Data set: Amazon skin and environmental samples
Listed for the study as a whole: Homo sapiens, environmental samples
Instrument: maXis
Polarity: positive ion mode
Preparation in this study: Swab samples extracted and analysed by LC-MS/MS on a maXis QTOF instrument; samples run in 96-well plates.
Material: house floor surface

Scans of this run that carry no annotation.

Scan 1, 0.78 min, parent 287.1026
89.0595:188 106.0522:213 106.9508:204 114.0657:456 115.0694:194 116.8409:179 131.0239:191 143.1102:222 154.1039:182 156.0771:179 157.0597:179 159.9631:179 170.1270:197 171.1138:200 172.1322:191 180.1047:188 182.1569:404 190.0514:250 231.1371:182 248.0878:182 283.0588:182 287.1012:999

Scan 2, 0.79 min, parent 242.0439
90.0566:410 91.0536:377 110.0362:437 129.0629:423 130.1583:443 135.0550:357 152.0300:999 157.0522:397 169.0862:403 172.0644:390 173.0201:437 181.0809:397 181.1227:377 182.0764:371 182.1169:450 183.0596:357 183.1007:556 184.9852:357 187.0241:390 203.0580:410 206.0487:364 225.1466:364

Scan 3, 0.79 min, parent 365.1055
89.0613:316 133.0548:320 144.0822:311 168.0795:302 170.0648:386 172.0826:363 181.9745:325 183.0983:999 184.1101:311 185.0825:584 187.0948:311 224.0591:316 230.0865:330 247.1077:542 265.1718:311 285.1195:325 293.0663:339 323.0304:320 325.0578:372 327.1417:311 348.1813:320 365.1072:693

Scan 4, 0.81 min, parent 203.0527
86.0626:50 98.9739:45 100.0488:58 109.0312:57 113.0618:45 114.0660:50 115.0875:44 118.0689:55 123.9470:46 127.0359:44 127.0740:45 130.0902:51 145.0526:44 146.0589:88 172.0591:68 174.0388:57 181.0557:45 181.1092:45 184.1392:50 188.0677:93 193.0753:48 203.0532:999

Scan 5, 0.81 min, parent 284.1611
98.9739:131 102.0954:148 112.0515:178 114.0656:912 115.0689:134 125.0628:117 126.0273:157 151.0623:456 153.0985:121 155.0777:117 183.0976:305 185.0121:148 185.1284:174 203.1424:144 207.0944:119 220.1010:136 223.0936:125 224.9873:121 242.1986:148 258.9093:119 265.1438:193 284.1581:999

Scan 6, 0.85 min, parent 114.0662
86.0697:35 89.1232:13 92.0446:33 95.0461:21 96.0820:39 97.0660:39 97.0803:35 114.0660:999

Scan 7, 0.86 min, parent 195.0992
93.0717:217 104.0269:230 105.0310:226 116.9677:269 120.0439:999 121.0281:426 121.0435:230 127.0493:243 128.0254:265 135.0966:239 135.1197:452 136.0731:547 148.0417:278 152.9387:217 153.0518:278 154.1310:226 167.0321:226 172.9939:248 184.0157:235 185.1041:282 193.0145:278 195.0973:860

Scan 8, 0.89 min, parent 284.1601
83.0843:106 109.1059:89 114.0656:556 115.0682:131 151.0599:176 153.0421:203 154.0642:115 163.1460:102 168.0639:92 180.0585:92 183.0989:160 200.0852:92 205.0488:94 209.0500:105 217.0822:98 223.0977:101 225.1097:106 260.1582:91 265.1434:122 269.1750:95 270.0695:99 284.1603:999

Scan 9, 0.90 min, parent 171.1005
83.0861:276 96.0690:315 107.0835:377 109.0768:407 112.0451:298 113.0575:267 119.0126:311 120.0232:311 124.0431:263 127.0336:245 131.0648:250 137.0305:307 143.1107:315 143.9937:241 144.1345:263 149.0301:258 153.0896:447 153.1230:293 154.0914:267 155.0677:298 159.0691:298 171.0969:999

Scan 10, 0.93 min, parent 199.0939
85.0640:534 109.0643:562 110.0987:562 121.0601:534 123.0412:553 125.0428:592 126.0117:601 137.0283:562 139.1472:698 140.0480:776 152.0696:553 155.1049:582 156.1019:592 156.1416:776 159.9706:669 166.0315:621 171.0852:990 173.0286:669 176.9992:543 181.0940:611 182.0845:999 191.0409:611

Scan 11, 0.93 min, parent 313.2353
94.0717:78 97.0529:72 99.1183:80 112.0452:72 114.0661:163 123.0853:78 139.0229:83 149.1030:72 154.0742:90 157.0845:71 163.0581:113 163.0834:79 180.0881:353 183.0996:146 185.0824:71 192.1042:72 202.0530:85 253.0654:92 256.0955:79 311.0870:90 311.2189:85 313.2359:999

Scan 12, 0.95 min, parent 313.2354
114.0648:90 114.0958:84 127.0405:75 133.1007:84 135.1036:98 143.0365:96 159.1621:90 180.0877:150 184.1117:114 195.0723:78 202.0532:98 202.1154:78 203.0520:76 205.1395:86 214.1080:84 245.1159:84 260.0752:100 266.1798:84 275.1444:80 275.2005:86 296.1956:79 313.2346:999

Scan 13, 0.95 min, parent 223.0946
104.0756:165 135.1221:199 136.1107:148 141.0864:182 143.1055:192 148.0539:161 149.0231:216 156.0201:192 160.0814:189 162.0418:223 166.9963:182 167.1068:151 172.0280:179 178.0883:192 182.9360:158 182.9951:155 183.0987:192 184.0617:244 196.1038:155 205.1196:158 210.1066:292 223.0967:999

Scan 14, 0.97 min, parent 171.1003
79.0536:203 88.0213:186 92.9663:186 93.0690:196 95.0132:396 96.0664:183 97.0647:370 107.0578:250 110.0675:226 111.0835:246 126.1053:176 127.1212:193 128.0193:193 139.0418:220 142.0562:183 148.0345:253 151.0393:190 152.0354:243 153.0913:453 154.0953:186 160.0562:233 171.1019:999

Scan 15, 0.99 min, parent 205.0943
101.0575:158 143.0744:105 144.0821:124 146.0610:290 149.0181:101 150.0269:138 153.1280:103 160.0410:134 160.0963:126 165.0544:111 168.9828:156 176.1565:138 178.1225:136 183.0595:126 184.0696:111 186.0737:101 186.9588:107 188.0699:999 189.0759:120 191.0145:105 191.1355:111 205.0943:203

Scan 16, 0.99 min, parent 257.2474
93.0679:227 95.0880:258 103.0740:261 105.0656:265 109.0721:258 111.0792:254 114.0663:219 151.1198:227 152.0696:215 181.0156:223 181.1199:246 193.0891:300 206.0486:334 211.2000:223 212.1024:246 213.0183:258 216.1051:215 221.1907:250 239.0899:461 239.1422:230 245.1405:284 257.2451:999

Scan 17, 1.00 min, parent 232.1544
85.0383:282 91.0498:277 93.0679:302 95.0596:356 95.0868:371 105.0341:445 109.0301:267 113.0597:331 118.0862:302 126.0912:356 131.1058:287 145.0909:341 152.0034:307 152.0745:287 156.0745:277 165.0468:336 172.0956:297 195.1138:341 197.1183:282 200.0431:376 215.1651:381 232.1564:999

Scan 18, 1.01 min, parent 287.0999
107.0515:126 110.0779:94 114.0639:201 125.1006:97 127.0762:92 130.1265:105 134.1002:96 143.0816:105 145.1029:105 154.0615:126 160.9956:105 162.0290:115 163.1545:142 165.0416:92 168.0769:130 187.0294:104 198.1524:94 227.1276:288 247.0648:120 270.0735:104 285.2780:198 287.0982:999

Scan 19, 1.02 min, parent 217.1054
101.0615:166 109.0997:210 111.0499:160 111.0792:146 116.0663:157 123.0169:204 125.0206:157 139.1153:188 158.0853:152 164.0420:163 165.0008:188 173.0881:201 175.1168:177 177.1024:163 182.0602:210 185.0797:179 185.9842:146 186.0926:171 198.1412:174 200.1271:160 201.1328:204 217.1067:999

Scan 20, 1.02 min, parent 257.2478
102.0612:242 109.0644:276 127.0493:251 130.0834:230 139.0774:272 143.1024:293 145.9783:242 155.1074:268 156.0249:326 159.0641:234 160.0863:301 174.0729:255 179.0363:234 179.1055:247 197.0625:247 197.1100:255 199.0966:263 205.1165:276 206.1942:289 215.0542:322 220.0980:238 257.2512:999

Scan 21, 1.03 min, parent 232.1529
85.0292:262 87.0558:305 113.0575:511 122.0618:214 160.0813:234 163.0733:222 168.9207:242 170.1140:258 171.1008:234 172.0226:214 172.0966:583 173.0812:349 192.0738:206 193.0919:250 197.1211:246 205.0524:262 205.1564:222 206.0401:214 214.1514:222 216.1512:214 221.0901:262 232.1517:999

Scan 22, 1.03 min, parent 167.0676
83.0482:205 84.9578:355 95.0563:199 105.9765:220 111.0437:196 116.9656:184 120.0809:400 123.0807:190 124.0821:193 125.9863:259 131.0513:205 148.0854:205 149.0298:208 149.0543:343 149.0935:310 149.1212:277 150.0150:319 150.0880:187 151.0751:220 155.0011:223 157.0598:199 167.0682:999

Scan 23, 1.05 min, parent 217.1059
107.0887:196 113.1021:145 126.0275:169 127.0831:215 135.1152:147 139.0793:355 155.1447:140 157.1196:164 158.1015:152 159.1095:166 176.1066:140 183.1010:250 188.2415:142 195.9369:174 198.1135:152 198.1463:154 199.0991:174 199.1378:181 200.1502:159 206.0688:142 215.0924:157 217.1034:999

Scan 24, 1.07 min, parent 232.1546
86.0295:260 102.0473:230 104.0777:234 107.0846:264 113.0640:287 114.0916:222 115.0727:219 118.0866:513 124.1132:211 126.0945:222 153.0569:230 154.1213:290 155.0698:422 168.9959:215 172.0975:615 177.0973:264 181.0212:268 200.0434:219 213.0621:215 216.1258:241 221.0550:234 232.1563:999

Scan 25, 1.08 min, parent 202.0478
85.0275:107 86.0590:100 90.0586:102 101.0556:112 108.0826:116 118.0324:110 128.0262:165 132.1037:100 137.1332:117 139.0747:102 156.1046:102 156.1403:127 160.0211:122 166.0446:100 168.0642:117 169.0631:107 169.0852:102 182.0444:114 183.1040:139 183.1432:184 185.0809:173 202.0477:999

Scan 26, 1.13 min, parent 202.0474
102.0955:177 111.0437:137 112.9837:137 113.0936:187 126.0475:137 132.1035:170 139.0019:140 139.0769:140 141.9567:142 150.0733:155 153.0912:165 156.1403:275 161.0840:172 163.0716:145 167.1119:165 177.9820:170 178.0470:190 185.1202:155 187.0513:155 190.9845:172 192.0547:140 202.0482:999

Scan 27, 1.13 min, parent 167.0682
84.9625:477 95.0849:432 103.0519:342 105.9663:412 107.0496:445 108.0495:535 118.0409:412 120.0784:690 122.0992:406 125.9907:425 143.9987:438 144.0488:393 144.9550:587 148.0805:522 149.0576:393 149.0973:438 149.9710:606 150.0206:419 154.0274:380 158.0879:561 164.0523:445 167.0686:999

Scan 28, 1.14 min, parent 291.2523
85.0311:504 89.0615:772 105.0331:650 114.0680:601 119.0852:552 124.0511:593 132.1094:593 133.0842:658 139.0402:772 140.1363:585 141.0943:520 147.0460:999 159.1219:617 177.0946:520 207.0642:512 219.0759:536 243.0380:512 243.0814:568 245.1314:520 251.0432:698 273.1924:520 291.2539:642

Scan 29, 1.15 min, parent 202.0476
83.0246:182 95.0848:185 99.0431:194 99.0811:220 105.0339:345 107.0824:177 112.1146:174 123.0456:177 141.0588:214 141.0923:206 155.1098:185 156.1356:275 159.9680:188 165.0908:220 171.0305:197 174.0938:203 180.0726:232 183.1062:258 183.1385:284 184.1035:194 185.0866:188 202.0482:999

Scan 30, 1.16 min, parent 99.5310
98.9828:999 99.0431:331 99.0841:837
